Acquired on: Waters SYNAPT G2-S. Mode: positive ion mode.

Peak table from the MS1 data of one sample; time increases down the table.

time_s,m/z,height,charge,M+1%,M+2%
39,529.881,2.2e3,-,-,-
39,910.240,1.2e3,1,46,-
39,546.906,1.9e3,1,44,-
40,984.255,1.3e3,-,-,-
40,1131.293,1.3e3,-,-,-
52,1129.295,1.8e3,-,-,-
54,760.206,5.4e3,-,-,-
63,1131.294,1.4e3,-,-,-
66,1056.275,2.5e3,1,61,41
73,1056.282,1.1e3,-,-,-
74,529.880,1.7e3,1,40,-
74,546.906,1.5e3,-,-,-
85,613.171,1.4e3,-,-,-
87,348.319,1.2e3,-,-,-
87,284.326,9.1e3,1,18,-
87,982.256,2.9e3,1,72,-
89,242.280,2.7e3,-,-,-
89,202.176,1.4e3,-,-,-
90,214.249,6.6e3,1,15,-
91,258.275,3.1e3,-,-,-
91,186.218,2.9e3,-,-,-
91,163.040,2.5e3,-,-,-
91,231.062,1.8e3,-,-,-
91,1056.284,1.4e3,1,44,-
93,182.187,7.6e4,1,10,-
93,240.227,5.6e3,-,-,-
93,230.244,3.1e3,-,-,-
93,100.111,1.8e3,-,-,-
97,530.880,2.4e3,-,-,-
97,570.905,1.1e3,-,-,-
98,542.912,1.6e3,-,-,-
99,111.090,1.5e3,-,-,-
99,563.932,1.5e3,1,37,-
100,533.874,1.1e4,1,25,10
100,529.880,7.8e3,-,-,-
100,546.906,6.7e3,1,42,39
100,550.900,5.1e3,1,34,-
100,194.114,3.1e3,-,-,-
100,531.879,2.3e3,1,29,-
100,544.911,1.1e3,-,-,-
